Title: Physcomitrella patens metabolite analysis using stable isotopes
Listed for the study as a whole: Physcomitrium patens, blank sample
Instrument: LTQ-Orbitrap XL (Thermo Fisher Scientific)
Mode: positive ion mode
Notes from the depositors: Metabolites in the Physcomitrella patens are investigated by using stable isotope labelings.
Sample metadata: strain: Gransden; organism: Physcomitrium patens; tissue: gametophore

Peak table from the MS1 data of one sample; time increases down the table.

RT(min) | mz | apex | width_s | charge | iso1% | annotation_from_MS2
0.19 | 199.988 | 3.5e5 | 76 | - | - |
0.26 | 186.956 | 5.6e5 | 38 | - | - |
0.48 | 141.959 | 2.6e5 | 9 | - | - |
0.63 | 182.985 | 6.0e5 | 56 | - | - |
0.66 | 158.003 | 4.1e5 | 33 | - | - |
0.74 | 195.088 | 5.1e5 | 36 | - | - |
0.74 | 141.959 | 2.7e5 | 18 | - | - |
0.81 | 186.956 | 4.7e5 | 81 | - | - |
0.81 | 158.003 | 3.5e5 | 9 | - | - |
1.00 | 158.961 | 6.3e5 | 18 | - | - |
1.19 | 158.961 | 6.0e5 | 16 | - | - |
1.26 | 158.003 | 3.5e5 | 16 | - | - |
1.30 | 195.088 | 5.3e5 | 41 | - | - |
1.37 | 141.959 | 2.1e5 | 16 | - | - |
1.49 | 158.961 | 5.8e5 | 9 | - | - |
1.49 | 182.985 | 5.5e5 | 147 | - | - |
1.49 | 158.003 | 3.6e5 | 11 | - | - |
1.49 | 141.959 | 2.5e5 | 18 | - | - |
1.75 | 141.959 | 2.3e5 | 21 | - | - |
1.79 | 195.088 | 5.3e5 | 39 | - | - |
1.79 | 158.961 | 5.0e5 | 23 | - | - |
1.79 | 158.003 | 3.4e5 | 98 | - | - |
2.02 | 158.961 | 4.2e5 | 30 | - | - |
2.06 | 186.956 | 3.7e5 | 21 | - | - |
2.18 | 199.988 | 1.8e5 | 53 | - | - |
2.37 | 195.088 | 5.5e5 | 19 | - | - |
2.37 | 141.959 | 2.3e5 | 16 | - | - |
2.45 | 158.961 | 3.4e5 | 17 | - | - |
2.57 | 141.959 | 2.2e5 | 29 | - | - |
2.82 | 195.088 | 5.5e5 | 30 | - | - |
3.19 | 158.961 | 2.4e5 | 74 | - | - |
3.24 | 141.959 | 2.3e5 | 13 | - | - |
3.53 | 195.088 | 5.7e5 | 69 | - | - |
3.58 | 141.959 | 2.5e5 | 31 | - | - |
3.96 | 141.959 | 2.5e5 | 10 | - | - |
4.43 | 232.980 | 4.4e5 | 178 | 1 | 5 |
4.52 | 195.088 | 6.1e5 | 30 | - | - |
4.67 | 111.010 | 4.0e5 | 9 | 1 | 5 |
4.67 | 168.025 | 3.3e5 | 7 | 1 | 4 |
4.67 | 149.953 | 2.2e5 | 6 | 1 | 4 |
4.67 | 123.040 | 1.7e5 | 7 | 1 | 9 |
4.70 | 151.035 | 7.6e6 | 11 | 1 | 12 |
4.70 | 110.009 | 3.2e6 | 7 | 1 | 9 |
4.70 | 265.016 | 1.4e6 | 7 | 1 | 26 |
4.70 | 223.989 | 9.4e5 | 7 | 1 | 23 |
4.70 | 242.000 | 5.3e5 | 7 | 1 | 24 |
4.70 | 197.041 | 2.9e5 | 9 | 1 | 5 |
4.70 | 263.933 | 2.4e5 | 9 | 1 | 12 |
4.70 | 304.960 | 1.9e5 | 9 | 1 | 11 |
4.70 | 132.998 | 1.7e5 | 9 | 1 | 12 |
4.73 | 128.019 | 6.7e5 | 7 | 1 | 15 |
4.73 | 141.959 | 4.3e5 | 51 | 1 | 2 |
4.73 | 190.979 | 3.6e5 | 11 | 1 | 6 |
4.73 | 149.953 | 3.2e5 | 7 | 1 | 3 |
4.73 | 255.939 | 2.1e5 | 11 | 1 | 19 |
4.76 | 110.009 | 2.6e6 | 11 | 1 | 11 |
4.76 | 152.036 | 7.6e5 | 13 | - | - |
4.79 | 151.035 | 2.2e6 | 8 | - | - |
4.82 | 182.985 | 5.3e5 | 83 | - | - |
4.86 | 141.959 | 4.6e5 | 13 | 1 | 2 |
5.06 | 212.176 | 4.9e5 | 12 | 1 | 12 |
5.10 | 141.959 | 3.6e5 | 10 | - | - |
5.14 | 195.088 | 5.9e5 | 32 | - | - |
5.26 | 139.915 | 1.7e5 | 8 | - | - |
5.35 | 274.873 | 5.4e5 | 11 | - | - |
5.35 | 190.912 | 3.0e5 | 11 | - | - |
5.37 | 526.758 | 5.7e5 | 11 | 1 | 6 |
5.37 | 442.796 | 4.7e5 | 11 | 1 | 6 |
5.37 | 358.835 | 4.7e5 | 11 | - | - |
5.37 | 610.719 | 4.6e5 | 11 | 1 | 11 |
5.37 | 778.642 | 4.6e5 | 9 | 1 | 13 |
5.37 | 694.681 | 4.5e5 | 9 | - | - |
5.37 | 862.604 | 3.6e5 | 9 | 1 | 21 |
5.37 | 189.160 | 3.2e5 | 11 | 1 | 9 |
5.37 | 946.565 | 3.1e5 | 9 | 1 | 20 |
5.37 | 696.678 | 2.4e5 | 9 | 1 | 9 |
5.37 | 913.570 | 2.4e5 | 7 | 1 | 71 |
5.37 | 745.647 | 2.3e5 | 9 | 1 | 68 |
5.37 | 828.610 | 1.7e5 | 7 | - | - |
5.37 | 1030.527 | 1.7e5 | 9 | 1 | 29 |
5.40 | 290.847 | 9.4e6 | 11 | 1 | 3 |
5.40 | 122.924 | 8.0e6 | 9 | 1 | 1 |
5.40 | 206.886 | 6.3e6 | 11 | 1 | 2 |
5.40 | 542.732 | 5.0e6 | 11 | 1 | 6 |
5.40 | 458.770 | 4.0e6 | 9 | 1 | 6 |
5.40 | 374.809 | 3.0e6 | 11 | 1 | 5 |
5.40 | 626.693 | 2.6e6 | 9 | 1 | 5 |
5.40 | 710.655 | 2.4e6 | 9 | 1 | 19 |
5.40 | 794.616 | 2.2e6 | 9 | 1 | 38 |
5.40 | 878.577 | 1.6e6 | 9 | 1 | 42 |
5.40 | 962.539 | 1.1e6 | 9 | 1 | 50 |
5.40 | 753.634 | 7.2e5 | 9 | 1 | 60 |
5.40 | 837.596 | 7.1e5 | 9 | 1 | 71 |
5.40 | 1048.499 | 7.0e5 | 9 | 1 | 33 |
5.40 | 1046.501 | 5.9e5 | 9 | 1 | 51 |
5.40 | 546.728 | 5.4e5 | 11 | 1 | 6 |
5.40 | 752.635 | 5.0e5 | 7 | - | - |
5.40 | 921.557 | 4.7e5 | 9 | 1 | 92 |
5.40 | 882.574 | 4.5e5 | 9 | 1 | 12 |
5.40 | 836.597 | 4.5e5 | 7 | - | - |
5.40 | 966.535 | 4.1e5 | 9 | 1 | 16 |
5.40 | 798.612 | 4.1e5 | 9 | 1 | 10 |
5.40 | 714.650 | 4.0e5 | 9 | 1 | 7 |
5.40 | 1132.461 | 3.7e5 | 9 | 1 | 38 |
5.40 | 920.558 | 3.2e5 | 7 | - | - |
5.40 | 669.673 | 3.2e5 | 9 | 1 | 56 |
5.40 | 630.689 | 3.1e5 | 9 | - | - |
5.40 | 1130.462 | 3.1e5 | 8 | 1 | 61 |
5.40 | 1005.519 | 3.0e5 | 9 | 1 | 92 |
5.40 | 462.767 | 2.9e5 | 11 | - | - |
5.40 | 294.843 | 2.9e5 | 11 | - | - |
5.40 | 787.628 | 2.9e5 | 7 | 1 | 51 |
5.40 | 829.609 | 2.8e5 | 9 | 1 | 71 |
5.40 | 881.577 | 2.8e5 | 9 | - | - |
5.40 | 965.538 | 2.7e5 | 8 | - | - |
5.40 | 668.674 | 2.6e5 | 9 | - | - |
5.40 | 871.590 | 2.4e5 | 9 | 1 | 64 |
5.40 | 955.551 | 2.0e5 | 9 | 1 | 65 |
5.40 | 997.532 | 1.9e5 | 7 | 1 | 85 |
5.40 | 1216.422 | 1.9e5 | 8 | 1 | 32 |
5.40 | 744.648 | 1.8e5 | 9 | - | - |
5.40 | 1089.481 | 1.8e5 | 9 | - | - |
5.40 | 786.629 | 1.7e5 | 9 | - | - |
5.42 | 797.615 | 2.9e5 | 9 | - | - |
5.42 | 1090.480 | 2.0e5 | 9 | 1 | 65 |
5.45 | 122.924 | 5.5e6 | 7 | 1 | 1 |
5.45 | 175.119 | 4.3e5 | 7 | - | - |
5.45 | 213.075 | 1.8e5 | 5 | - | - |
5.48 | 342.106 | 2.5e5 | 7 | - | - |
5.48 | 380.062 | 1.8e5 | 7 | - | - |
5.51 | 236.079 | 1.3e6 | 8 | 1 | 9 |
5.51 | 198.124 | 9.8e5 | 8 | 1 | 10 |
5.51 | 304.150 | 4.6e5 | 10 | 1 | 13 |
5.51 | 182.985 | 1.7e5 | 7 | - | - |
5.59 | 203.103 | 5.1e5 | 6 | 1 | 8 |
5.59 | 232.980 | 2.6e5 | 10 | - | - |
5.62 | 265.119 | 1.9e5 | 7 | - | - |
5.65 | 265.112 | 2.8e7 | 7 | 1 | 13 |
5.65 | 133.060 | 9.5e6 | 7 | 1 | 2 |
5.65 | 106.050 | 1.8e6 | 7 | 1 | 3 |
5.65 | 108.054 | 1.0e6 | 9 | 1 | 3 |
5.65 | 133.561 | 8.2e5 | 7 | - | - |
5.65 | 144.048 | 4.4e5 | 7 | 1 | 8 |
5.65 | 266.109 | 4.0e5 | 7 | - | - |
5.65 | 134.057 | 3.1e5 | 7 | - | - |
5.65 | 393.091 | 2.3e5 | 7 | - | - |
5.65 | 171.017 | 2.2e5 | 9 | - | - |
5.65 | 366.080 | 1.9e5 | 7 | 1 | 12 |
5.67 | 133.060 | 9.1e6 | 5 | 1 | 2 |
5.67 | 122.071 | 7.7e5 | 11 | 1 | 10 |
5.67 | 265.105 | 3.0e5 | 9 | - | - |
5.70 | 134.045 | 3.8e5 | 5 | 1 | 16 |
5.70 | 140.011 | 3.7e5 | 5 | - | - |
5.70 | 147.076 | 2.4e5 | 8 | - | - |
5.70 | 279.048 | 1.8e5 | 7 | - | - |
5.73 | 184.073 | 3.5e5 | 9 | - | - |
5.73 | 196.961 | 3.3e5 | 10 | - | - |
5.77 | 147.076 | 4.1e6 | 12 | 1 | 5 |
5.77 | 134.045 | 1.2e6 | 10 | 1 | 5 |
5.77 | 130.050 | 5.7e5 | 12 | - | - |
5.80 | 293.146 | 2.6e5 | 8 | 1 | 11 |
5.80 | 185.032 | 2.3e5 | 10 | - | - |
5.83 | 147.076 | 3.9e6 | 13 | 1 | 6 |
5.86 | 258.110 | 1.9e6 | 9 | 1 | 9 |
5.90 | 120.065 | 2.5e6 | 9 | 1 | 4 |
5.90 | 104.107 | 2.7e5 | 8 | 1 | 6 |
5.93 | 238.049 | 5.6e5 | 11 | 1 | 7 |
5.96 | 104.071 | 2.4e5 | 7 | - | - |
5.99 | 148.060 | 1.4e7 | 8 | 1 | 0 |
5.99 | 130.050 | 1.2e6 | 14 | 1 | 4 | C5H8NO3+
5.99 | 295.114 | 5.4e5 | 7 | 1 | 9 |
5.99 | 102.055 | 2.3e5 | 12 | - | - |
6.01 | 149.064 | 7.6e5 | 7 | - | - |
6.01 | 149.081 | 3.7e5 | 8 | 1 | 5 |
6.04 | 262.103 | 6.4e6 | 9 | 1 | 10 |
6.04 | 523.200 | 2.4e5 | 7 | 1 | 15 |
6.04 | 133.061 | 1.7e5 | 15 | - | - |
6.07 | 232.980 | 1.9e5 | 19 | 1 | 5 |
6.10 | 148.060 | 2.5e6 | 6 | - | - |
6.10 | 198.097 | 2.0e5 | 10 | - | - |
6.17 | 324.115 | 2.5e5 | 10 | - | - |
6.17 | 304.162 | 1.8e5 | 10 | - | - |
6.21 | 177.062 | 2.0e7 | 8 | 1 | 0 |
6.21 | 134.056 | 2.1e6 | 6 | 1 | 3 |
6.24 | 353.116 | 8.8e6 | 8 | 1 | 8 |
6.24 | 529.171 | 1.3e6 | 8 | 1 | 13 |
6.24 | 705.226 | 1.0e6 | 8 | 1 | 14 |
6.24 | 178.065 | 8.2e5 | 12 | - | - |
6.24 | 215.018 | 6.2e5 | 12 | 1 | 4 |
6.24 | 759.145 | 5.8e5 | 8 | 1 | 15 |
6.24 | 758.137 | 4.4e5 | 8 | - | - |
6.24 | 583.091 | 3.9e5 | 8 | 1 | 12 |
6.24 | 407.036 | 3.3e5 | 10 | 1 | 6 |
6.24 | 881.281 | 3.3e5 | 8 | - | - |
6.24 | 177.066 | 3.2e5 | 8 | 1 | 10 |
6.24 | 177.064 | 3.0e5 | 10 | 1 | 10 |
6.24 | 178.059 | 3.0e5 | 10 | - | - |
6.24 | 177.058 | 2.3e5 | 12 | - | - |
6.24 | 354.114 | 2.3e5 | 8 | - | - |
6.24 | 519.178 | 2.1e5 | 10 | - | - |
